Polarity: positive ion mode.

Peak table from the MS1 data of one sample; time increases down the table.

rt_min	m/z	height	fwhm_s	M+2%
16.15	590.563	5.3e1	11	-
16.15	636.642	5.0e1	5	-
16.15	690.674	2.9e1	9	-
16.15	645.596	2.5e1	5	-
16.15	661.646	2.4e1	6	-
16.16	182.190	3.2e1	7	-
16.16	520.480	2.2e1	5	-
16.17	564.541	5.5e1	3	-
16.17	632.602	5.2e1	18	-
16.17	588.540	3.9e1	18	-
16.17	689.661	1.9e1	5	-
16.17	355.281	1.5e1	7	-
16.17	509.480	1.5e1	6	-
16.17	662.468	1.4e1	3	-
16.17	149.027	1.4e1	5	-
16.17	145.949	1.4e1	3	-
16.18	590.562	6.1e1	27	-
16.18	538.534	4.7e1	3	-
16.18	624.643	4.2e1	8	-
16.18	593.581	3.6e1	4	-
16.18	143.963	3.6e1	6	-
16.18	607.599	3.4e1	4	-
16.18	684.647	2.7e1	5	-
16.18	601.414	2.6e1	5	-
16.18	670.601	2.4e1	4	-
16.19	140.999	3.4e1	11	-
16.19	642.572	2.8e1	9	-
16.19	656.607	2.1e1	4	-
16.19	113.019	1.9e1	6	-
16.19	679.664	1.5e1	5	-
16.19	608.602	5.8e1	10	-
16.19	313.235	3.2e1	7	-
16.19	674.650	3.1e1	6	-
16.19	484.387	1.7e1	5	-
16.20	618.591	6.1e1	43	-
16.20	610.613	4.4e1	7	-
16.20	688.657	2.9e1	4	-
16.20	647.620	2.6e1	4	-
16.20	480.444	1.6e1	5	-
16.20	273.172	1.3e1	5	-
16.21	648.642	4.9e1	7	-
16.21	565.549	3.8e1	9	-
16.21	599.409	3.2e1	7	-
16.21	250.181	3.2e1	4	-
16.21	395.228	1.5e1	4	-
16.22	536.517	4.6e1	11	-
16.22	184.988	4.5e1	7	-
16.22	524.502	4.4e1	4	-
16.22	228.197	4.1e1	5	-
16.22	574.533	3.4e1	6	-
16.22	652.663	3.3e1	5	-
16.22	537.520	3.0e1	7	-
16.22	619.604	2.9e1	4	-
16.22	198.186	2.0e1	2	-
16.22	341.260	1.8e1	8	-
16.23	638.626	4.3e1	3	-
16.23	250.183	4.1e1	5	-
16.23	644.620	3.1e1	8	-
16.23	399.302	2.7e1	3	-
16.23	226.217	2.3e1	4	-
16.23	193.161	1.5e1	3	-
16.23	136.024	1.5e1	4	-
16.24	568.573	5.7e1	27	-
16.24	596.605	4.9e1	7	-
16.24	540.539	3.5e1	4	-
16.24	339.349	2.5e1	6	-
16.24	645.612	2.3e1	3	-
16.24	647.629	2.1e1	5	-
16.24	577.546	3.2e1	5	-
16.24	661.629	2.2e1	5	-
16.25	636.631	5.9e1	14	-
16.25	563.524	3.4e1	7	-
16.25	553.538	3.2e1	9	-
16.25	628.573	3.0e1	5	-
16.25	623.628	2.9e1	4	-
16.25	637.645	2.9e1	6	-
16.26	591.565	3.1e1	5	-
16.26	508.483	2.8e1	9	-
16.26	561.514	2.4e1	6	-
16.26	556.570	2.2e1	7	-
16.26	647.510	1.3e1	3	-
16.27	590.553	5.0e1	5	-
16.27	602.555	4.0e1	13	-
16.27	678.688	2.8e1	6	-
16.27	549.502	2.7e1	8	-
16.27	649.628	2.7e1	6	-
16.27	686.638	2.7e1	4	-
16.27	546.484	2.1e1	5	-
16.27	112.084	2.1e1	4	-
16.27	520.491	1.8e1	4	-
16.27	511.508	1.8e1	5	-
16.28	562.530	4.4e1	26	-
16.28	660.634	4.1e1	8	-
16.28	630.580	3.8e1	11	-
16.28	595.579	3.1e1	3	-
16.28	658.627	2.7e1	6	-
16.28	357.259	2.4e1	3	-
16.29	646.624	4.8e1	9	-
16.29	601.540	2.3e1	4	-
16.29	597.607	2.1e1	6	-
16.29	747.554	1.5e1	4	-
16.29	514.524	1.1e1	5	-
16.30	634.149	5.1e1	4	-
16.30	538.525	5.0e1	8	-
16.30	638.658	4.2e1	5	-
16.30	522.500	3.7e1	7	-
16.30	624.629	3.6e1	6	-
16.30	702.676	2.4e1	4	-
16.30	636.143	2.1e1	3	-
16.30	384.350	1.6e1	4	-
16.30	628.185	3.7e1	5	-
16.30	556.451	1.3e1	6	-
16.30	527.541	1.3e1	4	-
16.31	554.553	4.7e1	8	-
16.31	143.963	3.9e1	7	-
16.31	549.516	3.5e1	5	-
16.31	605.570	3.2e1	6	-
16.31	644.601	3.2e1	7	-
16.31	385.294	2.9e1	7	-
16.31	617.562	2.7e1	5	-
16.31	261.132	1.2e1	5	-
16.32	357.265	4.3e1	4	-
16.32	662.641	3.6e1	7	-
16.32	498.499	2.4e1	6	-
16.32	456.458	1.0e1	5	-
16.33	582.581	5.3e1	12	-
16.33	690.672	2.8e1	4	-
16.33	310.306	2.3e1	3	-
16.33	521.476	2.0e1	4	-
16.33	142.992	1.2e1	3	-
16.33	423.340	1.2e1	5	-
16.34	551.531	3.1e1	3	-
16.34	539.530	3.1e1	24	-
16.34	413.269	2.6e1	6	-
16.34	103.956	2.5e1	5	-
16.34	532.475	2.4e1	4	-
16.34	698.623	1.8e1	5	-
16.34	677.677	1.7e1	3	-
16.34	790.559	1.0e1	3	-
16.35	622.621	4.8e1	15	-
16.35	319.302	4.4e1	4	-
16.35	536.515	3.9e1	3	-
16.35	560.514	3.7e1	19	-
16.35	649.637	2.2e1	6	-
16.35	494.457	2.0e1	7	-
16.35	659.609	1.9e1	4	-
16.35	112.519	1.6e1	4	-
16.35	613.528	1.3e1	4	-
16.35	443.342	2.5e1	5	-
16.35	556.579	2.4e1	5	-
16.35	542.554	2.0e1	5	-
16.36	578.555	6.0e1	11	-
16.36	401.291	3.6e1	7	-
16.36	661.631	2.9e1	4	-
16.36	313.233	2.4e1	4	-
16.36	384.343	1.6e1	4	-
16.37	620.609	5.6e1	11	-
16.37	564.538	5.2e1	6	-
16.37	596.604	4.7e1	9	-
16.37	540.543	4.6e1	7	-
16.37	574.527	4.2e1	7	-
16.37	143.959	4.1e1	10	-
16.37	610.616	4.1e1	5	-
16.37	537.521	2.6e1	4	-
16.37	508.475	2.4e1	3	-
16.37	217.104	2.1e1	8	-
16.37	598.615	2.1e1	4	-
16.37	763.516	1.9e1	5	-
16.37	597.473	1.3e1	4	-
16.38	524.509	5.3e1	13	-
16.38	620.596	5.1e1	5	-
16.38	618.597	5.0e1	5	-
16.38	623.613	3.2e1	7	-
16.38	609.608	3.1e1	4	-
16.38	511.492	1.9e1	4	-
16.38	521.484	1.8e1	6	-
16.38	509.482	1.5e1	4	-
16.39	536.511	3.7e1	13	-
16.39	591.554	3.3e1	9	-
16.39	611.627	1.7e1	3	-
16.39	710.654	1.5e1	4	-
16.39	366.321	9.7e0	3	-
16.40	594.586	6.2e1	6	-
16.40	648.632	5.1e1	12	-
16.40	590.554	5.0e1	5	-
16.40	139.992	4.2e1	5	-
16.40	526.528	3.6e1	3	-
16.40	658.615	3.3e1	10	-
16.40	621.618	2.9e1	4	-
16.40	533.478	2.2e1	5	-
16.40	498.502	2.0e1	4	-
16.41	580.581	5.5e1	4	-
16.41	650.654	4.3e1	8	-
16.41	589.526	3.2e1	6	-
16.41	603.564	3.2e1	8	-
16.41	612.639	1.8e1	8	-
16.41	492.450	1.6e1	5	-
16.41	634.619	5.8e1	10	-
16.41	406.327	5.4e1	16	-
16.41	676.649	3.2e1	12	-
